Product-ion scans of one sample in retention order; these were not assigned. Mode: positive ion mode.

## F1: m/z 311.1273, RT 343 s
135.0795	6
142.9331	12
142.9485	15
157.1101	17
181.1200	10
193.1138	7
263.1008	14
267.2297	19
289.9528	14
290.2111	5
293.2180	11
294.1840	18
309.1302	28
311.1252	100

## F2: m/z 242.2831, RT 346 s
178.9884	100
205.1996	96

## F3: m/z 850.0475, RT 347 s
117.0868	17
175.0962	15
248.9207	13
257.1371	12
318.0179	13
354.1570	13
537.3370	13
543.9984	13
547.1931	17
807.7734	16
807.9906	100
808.9928	20
816.3260	14
850.0410	21

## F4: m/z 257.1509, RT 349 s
91.0400	58
109.1018	37
111.1180	100
127.0745	36
197.1904	58
201.0817	63
201.1797	26
215.1777	43
219.1961	49
233.2180	47
236.0004	48
237.1394	73
241.0243	39

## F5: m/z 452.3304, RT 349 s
140.1438	16
141.1426	12
176.0654	9
183.0900	12
258.1239	9
303.1731	7
341.2375	6
379.2383	9
386.1333	7
428.1682	10
429.2022	8
452.3354	100

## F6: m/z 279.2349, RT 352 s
81.0769	42
149.1307	21
159.1194	32
165.1648	40
168.9937	20
177.1639	25
205.1248	23
209.1512	24
217.8566	18
237.9188	17
244.0808	22
257.1490	41
261.2241	23
279.2321	100

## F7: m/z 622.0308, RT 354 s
207.1054	9
233.0631	4
247.9198	4
248.9185	5
297.0150	5
373.9736	8
377.2109	5
393.9822	8
477.9838	8
540.0140	7
558.0089	4
604.8073	5
605.3657	4
622.0281	100

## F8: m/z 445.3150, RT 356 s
100.1173	9
192.8422	11
199.0207	10
201.1560	11
244.0868	13
293.1374	13
298.8932	8
341.2361	9
351.2927	9
368.1832	16
420.9031	10
427.3316	10
443.2556	12
445.3147	100

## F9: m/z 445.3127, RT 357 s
179.0266	15
230.9958	12
267.0312	11
270.8719	11
331.2149	11
337.2272	14
350.8615	16
385.2046	15
395.2270	10
417.2257	13
423.9007	12
425.2917	10
443.2917	18
445.3159	100

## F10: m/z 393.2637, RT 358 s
112.1204	13
117.0362	13
120.9975	33
123.1203	11
166.0830	14
207.0997	12
215.0297	14
242.9728	14
283.1502	20
347.1954	12
357.2489	22
359.2612	11
360.2175	11
393.2581	100

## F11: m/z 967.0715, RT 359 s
284.1237	8
328.9104	8
393.2629	8
473.7955	8
497.3415	7
543.9600	10
565.9694	9
666.1751	10
677.9608	14
765.2432	9
836.6318	8
922.0049	100
923.0166	13
923.9711	8

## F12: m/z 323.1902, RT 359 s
85.0985	31
113.1296	21
127.1464	30
136.9903	99
137.0228	13
138.8801	11
155.0012	100
169.1984	14
193.0854	12
277.8685	12
282.3148	13
304.2322	13
308.2073	13
321.2331	51

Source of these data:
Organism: Homo sapiens
Mass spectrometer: maXis
Study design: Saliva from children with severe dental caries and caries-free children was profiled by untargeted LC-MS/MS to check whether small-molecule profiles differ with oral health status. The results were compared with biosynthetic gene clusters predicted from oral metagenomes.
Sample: material: saliva; dentition stage: Mixed; clinical group: severe dental caries; method: C18 reverse phase, ESI positive, maXis; extract: methanol-water (4:1)
Dataset: Children Saliva
